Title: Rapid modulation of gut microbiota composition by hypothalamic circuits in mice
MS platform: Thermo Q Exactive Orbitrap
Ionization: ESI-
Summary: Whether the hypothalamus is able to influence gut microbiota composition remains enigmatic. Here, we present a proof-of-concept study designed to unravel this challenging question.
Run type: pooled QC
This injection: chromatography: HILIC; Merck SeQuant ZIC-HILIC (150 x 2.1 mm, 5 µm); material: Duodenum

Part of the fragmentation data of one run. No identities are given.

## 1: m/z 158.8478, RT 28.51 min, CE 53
Mass	Rel. Int.
66.990	1965
91.992	3315
104.921	1990
158.848	10000

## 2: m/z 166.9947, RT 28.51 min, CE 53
Mass	Rel. Int.
68.993	1808
68.996	10000
91.989	1982

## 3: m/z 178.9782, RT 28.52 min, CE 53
Mass	Rel. Int.
55.186	1472
64.647	1167
84.362	1317
84.991	10000
147.432	1389

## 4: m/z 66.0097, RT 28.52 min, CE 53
Mass	Rel. Int.
66.010	10000
66.214	166

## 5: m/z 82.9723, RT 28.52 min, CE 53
Mass	Rel. Int.
55.798	9877
62.820	9707
64.507	10000

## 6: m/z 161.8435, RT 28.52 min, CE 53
Mass	Rel. Int.
55.037	1207
55.952	1193
61.988	4072
78.891	1327
91.990	1267
143.866	10000
161.844	3181

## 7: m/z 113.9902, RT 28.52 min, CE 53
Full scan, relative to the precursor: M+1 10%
Mass	Rel. Int.
68.996	10000
69.999	8203
91.992	6152
110.913	3342

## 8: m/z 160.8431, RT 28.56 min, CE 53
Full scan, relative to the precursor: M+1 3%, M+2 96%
Mass	Rel. Int.
89.952	138
91.990	229
99.112	123
160.843	10000

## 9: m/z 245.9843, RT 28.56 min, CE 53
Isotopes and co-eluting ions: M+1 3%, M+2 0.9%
Mass	Rel. Int.
61.988	10000

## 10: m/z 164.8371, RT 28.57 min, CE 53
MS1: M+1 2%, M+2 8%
Mass	Rel. Int.
61.988	1032
68.044	405
75.976	510
79.871	463
81.008	492
86.003	505
139.910	520
164.837	10000

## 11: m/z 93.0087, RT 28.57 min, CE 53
Mass	Rel. Int.
64.007	2563
65.014	9023
65.999	2788
93.010	10000

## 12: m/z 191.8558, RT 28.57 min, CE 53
Mass	Rel. Int.
59.960	226
61.988	10000
62.970	234
66.010	312
92.999	251
95.880	240
120.961	242
145.864	4673
163.874	2783
191.857	696

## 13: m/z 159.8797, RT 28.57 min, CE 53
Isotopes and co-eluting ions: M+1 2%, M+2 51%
Mass	Rel. Int.
57.048	677
61.988	7554
141.870	10000
159.880	7666

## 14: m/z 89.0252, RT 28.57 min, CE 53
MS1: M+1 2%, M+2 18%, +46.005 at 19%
Mass	Rel. Int.
54.111	471
55.418	441
59.084	393
59.860	429
61.991	421
65.541	483
77.579	536
86.695	539
89.025	10000

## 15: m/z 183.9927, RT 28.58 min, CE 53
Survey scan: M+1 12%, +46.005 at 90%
Mass	Rel. Int.
57.033	217
57.976	446
68.996	10000
69.999	5332
112.987	1032
113.990	2335
119.068	271
137.907	382

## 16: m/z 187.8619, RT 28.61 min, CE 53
Mass	Rel. Int.
61.988	10000
141.869	6689
159.880	4290
187.862	693

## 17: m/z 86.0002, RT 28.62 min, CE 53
Mass	Rel. Int.
51.192	488
66.358	676
66.990	557
78.433	605
86.000	10000

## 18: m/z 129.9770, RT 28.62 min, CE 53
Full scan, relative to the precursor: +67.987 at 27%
Mass	Rel. Int.
61.988	10000
91.992	560
93.022	237
122.066	246

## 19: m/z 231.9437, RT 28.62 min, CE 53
Mass	Rel. Int.
61.988	10000
81.042	206
84.939	231
91.992	430
99.927	1627
115.923	283
146.967	364
163.837	245

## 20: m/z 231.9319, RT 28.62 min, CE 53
Mass	Rel. Int.
54.912	238
61.988	10000
64.894	206
99.927	1658
115.922	331

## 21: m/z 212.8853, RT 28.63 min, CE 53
Mass	Rel. Int.
61.988	8687
64.037	917
91.019	1097
91.990	1521
120.900	10000
184.904	1700
191.004	1188
205.148	958

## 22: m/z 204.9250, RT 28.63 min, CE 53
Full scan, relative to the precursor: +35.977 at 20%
Mass	Rel. Int.
51.098	365
53.317	366
59.003	383
61.988	10000
65.207	410
71.873	460
89.671	414
119.948	659
136.612	558

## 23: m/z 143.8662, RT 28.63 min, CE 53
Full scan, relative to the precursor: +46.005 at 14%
Mass	Rel. Int.
55.629	6646
81.056	6079
91.990	10000
134.286	8726
143.866	9082

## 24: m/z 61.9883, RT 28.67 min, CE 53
Mass	Rel. Int.
61.988	10000

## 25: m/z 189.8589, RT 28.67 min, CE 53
Mass	Rel. Int.
61.988	10000
143.867	6768
161.877	4236
189.859	803

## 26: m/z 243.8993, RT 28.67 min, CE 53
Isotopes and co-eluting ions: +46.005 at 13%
Mass	Rel. Int.
61.988	10000
89.927	445
197.908	305
243.899	462

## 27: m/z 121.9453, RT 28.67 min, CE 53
Mass	Rel. Int.
61.988	10000
63.993	243
73.885	224
94.031	294
109.045	231

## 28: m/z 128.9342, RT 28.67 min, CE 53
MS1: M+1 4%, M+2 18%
Mass	Rel. Int.
83.299	826
84.944	10000
91.990	1372
110.116	988

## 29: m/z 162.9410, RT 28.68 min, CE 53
Mass	Rel. Int.
61.988	10000
74.998	381
91.989	423
118.993	704

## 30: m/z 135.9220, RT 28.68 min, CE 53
Mass	Rel. Int.
52.897	714
61.988	10000
85.949	904
90.861	829

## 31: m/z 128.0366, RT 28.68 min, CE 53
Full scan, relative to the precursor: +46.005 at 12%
Mass	Rel. Int.
54.383	3611
59.050	4397
128.037	10000

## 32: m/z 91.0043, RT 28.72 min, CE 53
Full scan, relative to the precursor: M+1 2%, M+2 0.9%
Mass	Rel. Int.
50.021	7920
58.994	8043
60.020	9866
67.047	10000

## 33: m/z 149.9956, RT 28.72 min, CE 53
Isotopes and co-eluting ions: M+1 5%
Mass	Rel. Int.
91.992	5068
94.885	2966
106.006	7749
147.905	2389
149.996	10000

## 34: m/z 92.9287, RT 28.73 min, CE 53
Mass	Rel. Int.
65.015	8154
65.999	3811
92.929	10000

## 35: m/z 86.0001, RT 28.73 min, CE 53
Mass	Rel. Int.
51.515	7007
51.747	10000

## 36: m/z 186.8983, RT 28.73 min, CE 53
Mass	Rel. Int.
57.987	408
61.988	10000
91.991	901
122.896	2119
170.025	463
186.898	775

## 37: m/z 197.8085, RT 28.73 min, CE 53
Mass	Rel. Int.
61.988	10000
68.996	1042
91.994	734
121.853	688
162.841	1643
197.809	882

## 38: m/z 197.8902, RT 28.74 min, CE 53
Mass	Rel. Int.
55.052	466
61.988	10000
62.025	455
68.996	1849
69.948	464
91.991	740
141.086	550
153.901	615
160.843	891
162.841	2059

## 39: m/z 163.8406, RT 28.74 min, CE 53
Mass	Rel. Int.
53.080	1992
61.988	2959
66.010	10000
67.069	2629
91.990	4722
108.049	2727
145.864	3159
163.841	5366

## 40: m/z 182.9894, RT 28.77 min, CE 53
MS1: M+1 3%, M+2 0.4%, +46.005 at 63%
Mass	Rel. Int.
68.996	10000
112.987	2917

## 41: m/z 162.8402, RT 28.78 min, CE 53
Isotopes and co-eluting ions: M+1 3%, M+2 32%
Mass	Rel. Int.
61.988	4250
80.922	104
110.928	116
118.994	131
162.840	10000

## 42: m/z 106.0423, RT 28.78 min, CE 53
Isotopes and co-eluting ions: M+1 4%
Mass	Rel. Int.
56.439	10000

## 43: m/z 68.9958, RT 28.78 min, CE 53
Mass	Rel. Int.
52.713	10000
57.393	9977
58.443	9827

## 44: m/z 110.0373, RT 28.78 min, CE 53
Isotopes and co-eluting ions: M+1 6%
Mass	Rel. Int.
51.324	6685
51.780	6318
54.981	7510
57.109	8174
59.232	7803
59.327	7974
60.635	8335
60.975	8970
62.008	10000
78.320	9238
84.828	7808

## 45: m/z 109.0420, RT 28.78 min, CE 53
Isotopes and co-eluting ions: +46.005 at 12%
Mass	Rel. Int.
57.938	6260
91.989	8613
91.993	10000
101.099	5728

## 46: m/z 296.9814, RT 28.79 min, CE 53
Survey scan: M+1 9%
Mass	Rel. Int.
56.903	594
61.988	914
68.996	10000
70.942	805
75.890	724
79.958	908
91.990	1265
119.052	1306
140.996	812
183.013	1095

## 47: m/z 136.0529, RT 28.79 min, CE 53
Mass	Rel. Int.
61.988	10000
65.014	795
90.887	1069

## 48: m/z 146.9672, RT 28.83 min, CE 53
Mass	Rel. Int.
61.988	10000

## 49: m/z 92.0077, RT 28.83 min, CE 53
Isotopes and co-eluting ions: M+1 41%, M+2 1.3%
Mass	Rel. Int.
54.847	8373
57.350	9462
78.031	8612
81.946	10000
82.260	8606

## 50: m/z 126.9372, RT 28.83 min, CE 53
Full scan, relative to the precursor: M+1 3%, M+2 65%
Mass	Rel. Int.
82.947	10000
91.994	697
99.927	613

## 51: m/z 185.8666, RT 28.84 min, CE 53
Mass	Rel. Int.
57.976	682
61.988	10000
87.099	677
139.874	6313
157.884	3645
185.867	1176

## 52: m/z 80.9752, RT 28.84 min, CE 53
Mass	Rel. Int.
55.853	9380
70.759	10000

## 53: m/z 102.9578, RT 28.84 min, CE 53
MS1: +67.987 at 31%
Mass	Rel. Int.
61.988	10000
62.086	2651
63.555	2404
90.734	2512

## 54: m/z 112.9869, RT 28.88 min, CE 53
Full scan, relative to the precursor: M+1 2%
Mass	Rel. Int.
68.996	10000
112.987	403

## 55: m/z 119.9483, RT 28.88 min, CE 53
Mass	Rel. Int.
61.988	10000

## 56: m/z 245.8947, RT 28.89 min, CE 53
Mass	Rel. Int.
61.988	10000

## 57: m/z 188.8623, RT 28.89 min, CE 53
Mass	Rel. Int.
61.083	599
61.988	10000
91.991	827
142.870	2418
160.881	1099

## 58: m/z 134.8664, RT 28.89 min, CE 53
Mass	Rel. Int.
50.906	563
65.015	1428
91.988	986
91.993	789
92.026	4397
92.032	586
113.850	678
134.867	10000

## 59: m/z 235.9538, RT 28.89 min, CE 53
Mass	Rel. Int.
55.267	442
57.509	424
61.988	10000
89.643	465
91.990	756
112.237	436
128.131	474
188.501	481

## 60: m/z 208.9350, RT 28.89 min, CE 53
Mass	Rel. Int.
54.510	7632
55.301	7666
68.996	9478
76.295	8184
150.572	8511
194.244	10000
